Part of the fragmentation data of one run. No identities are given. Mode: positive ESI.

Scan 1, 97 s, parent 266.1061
218.0625 ... 22
161.0724 ... 67
136.0721 ... 25
134.0624 ... 19
133.0534 ... 17
130.0495 ... 33
120.0831 ... 31
119.0423 ... 20
107.0535 ... 63
91.0505 ... 100

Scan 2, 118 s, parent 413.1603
322.1169 ... 7
321.1142 ... 28
280.1069 ... 12
279.1028 ... 60
278.0951 ... 26
264.0758 ... 19
263.0722 ... 100
261.0918 ... 17
260.0839 ... 14
237.0922 ... 15

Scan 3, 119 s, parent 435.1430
435.1416 ... 94
346.1106 ... 9
345.1077 ... 41
344.1025 ... 100
329.0809 ... 2
321.1131 ... 3
301.0853 ... 10
279.1019 ... 4
263.0689 ... 5
261.0896 ... 3

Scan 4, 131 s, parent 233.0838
233.0809 ... 23
217.0764 ... 10
192.0705 ... 8
191.0702 ... 100
190.0642 ... 21
151.0432 ... 8
135.0779 ... 6
133.0423 ... 6
119.0769 ... 7
106.0565 ... 6

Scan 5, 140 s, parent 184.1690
154.0181 ... 6
153.0167 ... 81
138.9986 ... 12
125.0233 ... 9
123.0109 ... 7
120.9889 ... 68
109.0236 ... 8
95.0085 ... 13
94.0000 ... 9
92.9944 ... 100

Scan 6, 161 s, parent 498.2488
498.2509 ... 100
496.2203 ... 27
480.2341 ... 30
335.0948 ... 25
311.1038 ... 21
281.1663 ... 20
275.1562 ... 17
239.1058 ... 21
198.1900 ... 31
145.1003 ... 18

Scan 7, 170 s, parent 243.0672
243.0667 ... 100
203.0292 ... 5
197.0549 ... 8
177.0549 ... 9
175.0511 ... 7
131.0473 ... 7
119.0840 ... 8
109.0984 ... 11
95.0825 ... 7
91.0556 ... 5

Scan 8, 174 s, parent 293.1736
293.1742 ... 100
277.0941 ... 4
178.0480 ... 14
171.1048 ... 6
160.0402 ... 16
147.1062 ... 5
144.0488 ... 8
121.0927 ... 6
117.0714 ... 7
107.0883 ... 5

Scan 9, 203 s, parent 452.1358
355.0980 ... 16
346.1166 ... 26
345.1138 ... 100
330.0927 ... 53
328.1061 ... 26
327.1047 ... 60
317.1044 ... 31
303.1056 ... 25
292.1066 ... 23
291.1041 ... 91

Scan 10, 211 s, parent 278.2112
278.2128 ... 100
265.0813 ... 7
179.1109 ... 6
161.1038 ... 11
147.1084 ... 7
133.0845 ... 11
121.0931 ... 9
111.0899 ... 9
107.0802 ... 9

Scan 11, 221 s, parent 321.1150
321.1172 ... 100
306.0905 ... 26
303.1055 ... 13
293.1198 ... 41
291.0983 ... 29
288.0777 ... 14
278.0951 ... 13
275.1008 ... 11
261.0955 ... 12
260.0855 ... 12

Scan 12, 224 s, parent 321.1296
305.1183 ... 100
303.1035 ... 19
291.1028 ... 86
290.0954 ... 40
281.1220 ... 40
277.1241 ... 72
275.0766 ... 23
263.1027 ... 25
262.1004 ... 36
248.0892 ... 20

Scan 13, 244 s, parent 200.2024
200.1994 ... 100
190.0544 ... 5
130.1215 ... 4
117.1074 ... 8
116.1046 ... 18
111.1135 ... 4
102.0885 ... 56
100.0715 ... 11
95.0838 ... 6
88.0723 ... 32

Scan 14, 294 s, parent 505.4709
503.3030 ... 7
502.3307 ... 6
451.2058 ... 5
433.1869 ... 14
345.0822 ... 5
291.1109 ... 5
265.2350 ... 12
264.2304 ... 100
263.1991 ... 5
261.2119 ... 8

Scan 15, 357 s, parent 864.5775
864.5801 ... 100
396.1418 ... 7
367.1394 ... 8
366.1339 ... 38
354.1330 ... 16
338.1113 ... 5
337.1098 ... 24
336.1252 ... 10
319.1020 ... 8
318.1118 ... 9

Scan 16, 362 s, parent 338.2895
338.2909 ... 100
321.1380 ... 5
298.3240 ... 5
296.1016 ... 4
293.1349 ... 7
267.2029 ... 5
257.2703 ... 10
256.2668 ... 83
170.1915 ... 4
134.0951 ... 15

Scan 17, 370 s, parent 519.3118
501.3054 ... 11
347.1760 ... 9
328.2404 ... 10
321.1114 ... 21
320.1064 ... 30
303.1045 ... 14
293.1148 ... 9
292.1084 ... 31
291.1034 ... 100
279.1029 ... 25

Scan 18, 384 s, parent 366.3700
366.3656 ... 37
364.3616 ... 11
326.3434 ... 12
285.2909 ... 20
284.2958 ... 100
254.2859 ... 11
240.2686 ... 17
198.2204 ... 17
183.1794 ... 11
123.1141 ... 11

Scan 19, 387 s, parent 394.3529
392.3335 ... 18
345.3393 ... 17
269.3085 ... 30
268.2997 ... 100
166.0815 ... 20
134.0958 ... 28
133.0567 ... 18
121.1000 ... 28
109.0987 ... 60
107.0892 ... 19

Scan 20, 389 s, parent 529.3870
529.3881 ... 100
526.5211 ... 6
526.3651 ... 5
515.2558 ... 5
303.1989 ... 7
292.2128 ... 6
291.0867 ... 5
277.0879 ... 9
241.1012 ... 5
219.1855 ... 5

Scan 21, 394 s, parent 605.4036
605.4060 ... 100
603.4138 ... 11
602.4437 ... 3
546.5066 ... 2
482.8320 ... 2
410.2727 ... 2
382.3139 ... 2
354.1364 ... 2
353.1089 ... 4
109.1037 ... 2

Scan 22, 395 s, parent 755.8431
755.8449 ... 100
751.4982 ... 3
671.4460 ... 3
621.4129 ... 3
599.3984 ... 4
549.3649 ... 4
519.3710 ... 5
475.3108 ... 3
208.1374 ... 3
161.1172 ... 4

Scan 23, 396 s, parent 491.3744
489.3927 ... 100
488.3817 ... 29
474.4453 ... 9
421.3422 ... 10
384.8290 ... 10
276.2286 ... 10
268.3075 ... 14
263.2163 ... 13
262.2198 ... 67
248.1979 ... 62

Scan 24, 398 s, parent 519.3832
517.3865 ... 100
516.4075 ... 50
515.3770 ... 29
493.8227 ... 12
365.8452 ... 15
262.2107 ... 13
250.1501 ... 10
107.0806 ... 10
93.0641 ... 15

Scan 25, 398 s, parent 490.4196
490.4200 ... 100
488.3805 ... 12
487.3765 ... 18
447.3625 ... 3
429.3619 ... 2
263.2125 ... 5
262.2152 ... 14
248.1980 ... 7
234.1730 ... 4
135.9640 ... 2

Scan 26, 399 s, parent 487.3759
487.3758 ... 100
485.3887 ... 20
484.4681 ... 10
447.3616 ... 13
446.3482 ... 8
445.3475 ... 11
443.3320 ... 16
283.2612 ... 10
262.2147 ... 37
248.2021 ... 35

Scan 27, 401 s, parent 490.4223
490.4234 ... 100
488.3840 ... 4
487.3781 ... 14
447.3668 ... 4
263.2177 ... 2
262.2169 ... 8
248.1958 ... 4
240.2536 ... 2
234.1858 ... 2
217.0869 ... 2

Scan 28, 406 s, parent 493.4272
493.4264 ... 100
490.4136 ... 16
451.3700 ... 3
207.1070 ... 10
151.0365 ... 5

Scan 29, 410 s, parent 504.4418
504.4405 ... 100
501.3867 ... 3
461.3733 ... 4
457.2769 ... 4
276.2320 ... 3
268.2987 ... 5
263.2237 ... 5
262.2154 ... 18
248.1954 ... 4
234.1904 ... 2

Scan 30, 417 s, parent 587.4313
585.4487 ... 100
584.4314 ... 4
529.3948 ... 12
528.3972 ... 6
513.3649 ... 4
487.3732 ... 4
486.3625 ... 5
485.3632 ... 24
256.9602 ... 4
216.1021 ... 11

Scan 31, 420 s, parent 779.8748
779.8685 ... 100
776.5314 ... 6
776.2899 ... 7
776.0355 ... 8
775.7903 ... 6
737.4768 ... 3
736.7438 ... 4
570.3740 ... 3
489.3353 ... 5
459.3081 ... 3

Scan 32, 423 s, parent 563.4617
561.3265 ... 22
560.5015 ... 6
560.3816 ... 6
238.1180 ... 9
237.1114 ... 59
210.1184 ... 17
209.1169 ... 100
191.1021 ... 6
153.0525 ... 8
111.0433 ... 6

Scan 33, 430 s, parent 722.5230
686.4503 ... 27
685.4447 ... 100
607.4000 ... 9
552.3442 ... 7
551.3351 ... 19
496.2749 ... 10
495.2690 ... 27
440.2145 ... 4
439.2061 ... 7
383.1493 ... 4

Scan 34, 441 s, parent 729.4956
729.4924 ... 100
727.9802 ... 20
727.4706 ... 27
726.9549 ... 8
687.4489 ... 6
686.4453 ... 27
685.4316 ... 39
563.4513 ... 6
527.3322 ... 6
446.2887 ... 8

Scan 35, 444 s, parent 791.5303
791.5256 ... 100
789.5264 ... 12
788.8772 ... 6
788.5262 ... 6
787.5211 ... 10
769.8542 ... 5
679.9207 ... 4
650.4160 ... 5
635.9207 ... 5
533.3510 ... 4

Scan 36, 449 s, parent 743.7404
743.7440 ... 100
742.1098 ... 6
741.9200 ... 4
741.7036 ... 7
740.5112 ... 6
740.2197 ... 5
739.8107 ... 4
734.5161 ... 5
706.9869 ... 4
663.7753 ... 5

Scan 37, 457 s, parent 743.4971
743.5037 ... 100
741.8917 ... 36
741.7061 ... 24
741.5051 ... 15
740.8454 ... 13
740.5072 ... 26
726.8365 ... 12
665.4380 ... 11
584.8885 ... 9
584.4002 ... 9

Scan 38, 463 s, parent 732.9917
732.9909 ... 100
709.4669 ... 7
649.1000 ... 6
621.3956 ... 8
492.5415 ... 5
436.2961 ... 6
402.2633 ... 7
329.9680 ... 5
257.8311 ... 7
195.0060 ... 5

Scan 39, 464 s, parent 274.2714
274.2736 ... 100
256.2675 ... 13
254.2486 ... 5
230.2466 ... 5
102.0856 ... 14

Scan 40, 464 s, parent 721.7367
721.7330 ... 100
719.4506 ... 5
719.3362 ... 5
718.4857 ... 4
718.2993 ... 3
665.4644 ... 4
620.9223 ... 3
511.8341 ... 5
429.2725 ... 4
380.2374 ... 3

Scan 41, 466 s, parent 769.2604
769.2615 ... 100
767.4960 ... 5
766.8942 ... 6
765.7175 ... 9
765.4997 ... 9
754.5020 ... 5
753.9058 ... 6
663.4324 ... 6
593.3972 ... 4
555.3663 ... 5

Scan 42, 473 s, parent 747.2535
747.2515 ... 100
745.6929 ... 8
745.5059 ... 37
745.2968 ... 39
745.1501 ... 23
744.8847 ... 17
744.6914 ... 17
736.0994 ... 3
710.3798 ... 5
709.3817 ... 22

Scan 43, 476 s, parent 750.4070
748.0126 ... 6
747.7571 ... 9
747.5096 ... 15
747.2556 ... 14
747.0072 ... 10
712.3873 ... 15
711.3869 ... 52
710.3866 ... 49
709.3864 ... 100
693.3531 ... 6

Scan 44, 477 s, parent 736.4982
736.4995 ... 100
733.7070 ... 5
733.4971 ... 14
733.2911 ... 5
733.1073 ... 6
732.9130 ... 5
700.4850 ... 4
613.3857 ... 4
482.3066 ... 3
215.1508 ... 4

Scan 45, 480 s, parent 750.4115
748.0071 ... 4
747.7617 ... 4
747.5079 ... 5
747.2575 ... 6
747.0145 ... 4
712.3885 ... 16
711.3901 ... 49
710.3904 ... 46
709.3896 ... 100
693.3602 ... 4

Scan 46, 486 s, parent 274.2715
274.2703 ... 100
256.2666 ... 19
254.2529 ... 7
230.2478 ... 5

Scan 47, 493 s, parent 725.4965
725.4891 ... 100
722.6935 ... 11
722.2864 ... 7
721.9874 ... 7
715.4579 ... 6
686.4434 ... 6
685.4388 ... 17
547.3676 ... 8
489.3224 ... 6
409.7695 ... 6

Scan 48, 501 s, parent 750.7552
750.7573 ... 100
748.4862 ... 4
747.8920 ... 4
747.5013 ... 6
745.3049 ... 3
736.7039 ... 4
736.4961 ... 3
736.1063 ... 4
721.4700 ... 3
526.3554 ... 3

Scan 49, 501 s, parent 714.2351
714.2362 ... 100
709.4901 ... 13
677.7204 ... 6
633.4055 ... 7
588.1707 ... 9
575.9774 ... 7
573.4716 ... 8
469.9653 ... 6
272.1562 ... 7
247.8279 ... 6

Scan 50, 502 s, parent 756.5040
756.5077 ... 100
753.9069 ... 10
753.7126 ... 17
753.5089 ... 27
753.3098 ... 14
740.2509 ... 9
740.0010 ... 30
739.7499 ... 25
739.4945 ... 19
517.3323 ... 9

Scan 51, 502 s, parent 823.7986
823.8012 ... 100
821.7643 ... 4
821.3730 ... 4
821.1492 ... 7
820.9535 ... 10
820.7520 ... 12
820.5604 ... 15
820.3471 ... 11
811.7419 ... 4
805.0477 ... 3

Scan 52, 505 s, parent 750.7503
750.7527 ... 100
748.9048 ... 5
748.4852 ... 10
747.9253 ... 7
747.4778 ... 11
736.2964 ... 9
736.0986 ... 11
714.7272 ... 6
709.4028 ... 8
607.4085 ... 6

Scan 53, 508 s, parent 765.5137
765.5100 ... 100
762.6925 ... 4
762.5214 ... 11
762.0943 ... 8
761.7518 ... 7
753.5174 ... 4
753.3178 ... 4
751.2811 ... 4
750.7418 ... 4
563.4026 ... 4

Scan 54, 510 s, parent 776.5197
776.5183 ... 100
774.9086 ... 7
774.7197 ... 10
774.5162 ... 11
774.3098 ... 15
774.1252 ... 14
773.9171 ... 8
773.5109 ... 4
765.3098 ... 6
765.0933 ... 3

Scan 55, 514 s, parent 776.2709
776.2698 ... 100
774.7042 ... 7
774.5145 ... 10
774.3231 ... 20
774.1226 ... 10
773.9160 ... 10
773.7184 ... 7
772.6993 ... 6
765.7284 ... 4
765.5233 ... 5

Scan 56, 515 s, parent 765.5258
765.5220 ... 100
763.4983 ... 3
763.3364 ... 3
763.1065 ... 2
762.5031 ... 3
762.1235 ... 4
756.5027 ... 4
753.4968 ... 2
751.6874 ... 2
512.3394 ... 2

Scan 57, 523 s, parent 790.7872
790.7870 ... 100
788.3378 ... 4
787.5322 ... 5
787.3258 ... 3
786.5373 ... 4
785.9400 ... 4
777.3350 ... 5
777.1176 ... 4
776.7797 ... 3
756.9254 ... 4

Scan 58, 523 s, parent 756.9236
756.9344 ... 23
755.2707 ... 22
755.0259 ... 45
754.7696 ... 57
754.5189 ... 91
754.2681 ... 100
754.0086 ... 52
753.7117 ... 8
753.5218 ... 7
753.3412 ... 7

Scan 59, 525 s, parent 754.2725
754.2770 ... 100
751.6968 ... 8
751.5120 ... 6
751.1160 ... 4
742.8705 ... 4
742.5001 ... 3
678.4776 ... 4
591.4035 ... 4
563.3939 ... 5
433.2855 ... 4

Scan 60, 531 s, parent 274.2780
274.2786 ... 100
256.2664 ... 22

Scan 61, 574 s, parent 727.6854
727.6868 ... 100
724.6524 ... 20
719.0653 ... 14
717.4703 ... 15
716.7955 ... 14
698.2595 ... 15
683.4510 ... 19
535.4730 ... 14
195.0040 ... 35
164.0151 ... 17

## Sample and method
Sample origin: Streptomyces sp. QL37
Acquired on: microTOF LC
Study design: Extracts of Streptomyces sp. QL37 wild type, lug gene mutants and strains with lug genes expressed from an ermE promoter were grown on MM and R5 media and analysed alongside media controls and a lugdunomycin standard. The design tests the role of lug genes in lugdunomycin production.
Preparation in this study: Culture extracts diluted 1:10 and analysed by microTOF LC-MS; media controls diluted 1:10 or 1:100.
Run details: medium: minimal medium (MM); treatment: rhamnose; genotype: wild type
Study: Streptomyces species QL37 standards
Tags: standards, pure compounds
Repository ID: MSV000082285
